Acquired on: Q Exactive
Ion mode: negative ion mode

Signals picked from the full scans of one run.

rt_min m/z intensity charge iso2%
1.45 885.557 1.8e6 1 -
1.45 788.552 9.3e5 1 14
1.45 654.306 8.4e5 1 5
1.48 766.548 6.7e5 1 21
1.56 255.233 2.3e6 1 1
1.56 336.328 1.7e6 1 3
1.56 283.265 1.7e6 1 2
1.56 818.562 7.3e5 1 -
1.58 820.577 1.8e6 1 14
1.58 846.595 1.3e6 1 -
1.58 792.546 1.2e6 1 17
1.62 374.246 1.9e6 1 -
1.76 157.124 8.2e5 - -
2.03 157.124 1.0e6 1 -
2.03 171.139 7.1e5 1 -
2.13 192.049 1.6e6 1 4
2.13 333.092 1.5e6 1 4
2.13 242.177 8.5e5 1 -
2.13 143.108 7.9e5 1 -
2.18 481.102 9.8e5 1 -
2.18 129.092 7.6e5 1 -
2.28 421.080 8.6e5 1 3
2.29 405.086 8.3e5 1 3
2.36 115.077 9.4e5 1 -
2.61 144.030 2.9e6 - -
2.66 272.042 6.9e5 - -
2.69 259.031 1.8e7 1 -
2.73 519.069 1.4e6 - -
2.74 259.533 5.4e6 - -
2.74 260.029 1.4e6 - -
2.76 204.052 1.9e6 1 -
2.76 467.086 7.1e5 1 -
2.78 483.117 2.3e7 1 5
2.78 482.121 5.5e6 - -
2.78 451.091 4.7e6 1 3
2.78 450.095 1.1e6 - -
2.79 144.030 5.4e6 1 -
2.79 84.009 2.7e6 1 -
2.79 94.981 1.7e6 - -
2.89 423.096 1.0e7 - -
2.89 422.100 2.6e6 - -
2.89 129.020 2.3e6 - -
2.89 121.030 6.7e5 - -
2.94 391.070 1.1e6 - -
2.96 205.036 1.6e6 1 2
2.96 303.498 6.7e5 2 -
2.96 111.009 6.3e5 - -
2.98 424.100 1.6e6 1 -
2.99 129.020 3.0e6 - -
2.99 114.936 1.3e6 - -
2.99 161.046 8.6e5 1 -
3.04 259.046 1.1e6 1 2
3.06 130.931 2.1e6 - -
3.06 114.936 1.5e6 1 50
3.09 132.930 9.6e5 - -
3.09 123.902 6.8e5 - -
3.19 103.004 1.3e6 - -
3.21 161.010 1.5e6 1 -
3.24 89.025 2.4e6 1 -
3.24 117.020 2.1e6 - -
3.26 379.070 2.0e6 1 -
3.29 103.004 2.5e6 - -
3.29 94.981 1.9e6 - -
3.29 99.009 1.2e6 - -
3.29 75.009 8.9e5 - -
3.33 407.065 1.3e6 1 3
3.34 145.015 7.6e6 1 1
3.34 203.020 2.9e6 - -
3.34 115.004 1.1e6 - -
3.36 103.004 2.4e6 - -
3.36 75.009 8.3e5 - -
3.46 221.031 3.0e6 - -
3.46 111.009 1.1e6 - -
3.46 228.052 6.1e5 - -
3.49 129.020 6.1e6 - -
3.69 94.981 1.9e6 - -
3.79 75.009 3.0e6 - -
3.89 103.004 6.4e6 - -
3.89 129.020 5.6e6 - -
3.96 75.009 1.5e7 - -
4.00 469.102 1.9e7 1 4
4.00 451.091 5.2e6 1 -
4.00 468.105 4.4e6 - -
4.00 450.095 1.3e6 - -
4.01 75.009 1.6e7 - -
4.03 129.020 5.4e6 - -
4.03 178.051 1.8e6 - -
4.03 149.046 9.3e5 - -
4.08 75.009 1.9e7 1 1
4.11 103.004 1.1e7 - -
4.11 99.009 1.1e6 - -
4.13 363.075 8.3e6 1 -
4.13 362.079 2.2e6 - -
4.13 277.021 1.1e6 - -
4.16 75.009 1.8e7 - -
4.23 94.981 1.8e6 - -
4.26 75.009 1.4e7 - -
4.28 407.065 1.9e6 1 -
4.28 389.018 8.4e5 1 -
4.28 377.054 7.8e5 1 -
4.31 89.025 1.7e7 - -
4.31 71.014 3.5e6 - -
4.33 99.009 1.5e6 1 -
4.33 287.041 7.2e5 - -
4.36 94.981 1.8e6 - -
4.38 189.004 9.8e6 1 1
4.38 161.010 3.5e6 1 -
4.38 379.016 3.4e6 - -
4.40 117.019 2.3e7 - -
4.40 89.025 1.9e7 1 -
4.40 99.009 1.6e6 - -
4.43 75.009 6.4e6 - -
4.43 218.104 9.0e5 - -
4.45 94.981 1.9e6 - -
4.45 73.030 1.1e6 - -
4.50 221.031 1.8e7 1 2
4.50 451.055 1.5e7 1 4
4.50 443.069 9.4e6 1 -
4.50 149.046 6.4e6 1 1
4.50 421.044 4.2e6 1 -
4.50 450.058 3.7e6 - -
4.50 174.099 2.5e6 - -
4.50 411.043 2.4e6 - -
4.50 164.072 2.1e6 - -
4.50 437.075 2.0e6 1 -
4.50 420.048 1.1e6 - -
4.50 118.023 1.0e6 - -
4.50 393.049 8.4e5 1 78
4.50 307.085 6.4e5 1 -
4.50 379.070 6.3e5 1 2
4.50 509.079 6.1e5 - -
4.52 465.051 7.3e5 - -
4.68 89.025 1.3e7 - -
4.70 408.084 1.2e6 - -
4.79 409.081 4.6e6 1 -
4.80 367.053 8.0e5 - -
4.82 94.981 2.1e6 - -
4.87 129.020 7.5e6 - -
4.87 258.062 3.7e6 - -
4.95 89.025 4.5e6 - -
5.10 137.105 2.2e6 - -
5.22 130.088 7.1e6 1 -
5.22 89.025 2.8e6 - -
5.22 137.105 2.6e6 - -
5.22 103.004 9.1e5 - -
5.25 129.020 1.0e7 - -
5.30 259.533 8.5e5 - -
5.37 89.025 2.6e6 - -
5.55 130.023 6.8e5 - -
5.57 259.031 2.9e6 - -
5.65 187.025 8.8e5 - -
5.67 99.009 2.6e6 - -
5.70 147.030 2.4e6 - -
5.72 112.988 1.8e6 - -
5.77 83.014 7.6e5 - -
5.86 390.037 1.3e6 - -
5.87 147.030 7.1e6 - -
5.87 413.058 6.2e6 1 4
5.87 383.048 6.2e6 - -
5.87 347.027 6.1e6 - -
5.87 391.033 5.2e6 1 -
5.87 221.031 4.6e6 1 2
5.87 192.023 2.5e6 - -
5.87 177.041 1.4e6 - -
5.87 149.046 1.3e6 - -
5.87 189.005 1.1e6 1 22
5.87 349.059 9.2e5 1 -
5.87 115.004 8.2e5 - -
5.87 144.007 7.1e5 - -
5.87 317.016 6.3e5 1 -
5.89 112.988 3.9e6 - -
5.89 102.020 2.3e6 - -
5.89 83.014 1.2e6 - -
5.94 384.051 8.2e5 1 5
5.96 365.037 1.9e6 - -
5.96 401.058 1.9e6 1 -
5.96 364.053 1.4e6 1 -
5.96 226.997 1.2e6 - -
5.96 348.030 8.4e5 1 -
5.97 191.020 3.4e7 - -
5.97 129.020 3.3e7 1 -
5.97 173.009 1.6e7 1 -
5.97 147.030 7.8e6 1 -
5.97 142.999 7.6e6 1 -
5.97 111.009 5.6e6 1 -
5.97 190.036 5.6e6 - -
5.97 135.030 3.3e6 - -
5.97 89.025 3.2e6 - -
5.97 85.030 3.1e6 - -
5.97 165.041 1.4e6 1 -
5.99 409.044 1.5e6 - -
5.99 112.988 4.3e6 1 -
5.99 87.009 1.6e6 1 -
6.02 99.009 6.5e6 1 -
6.04 233.031 8.7e6 1 -
6.09 356.056 7.5e5 - -
6.12 71.014 8.8e5 - -
6.24 355.053 5.7e6 - -
6.27 135.030 3.6e6 - -
6.27 75.009 6.7e5 - -
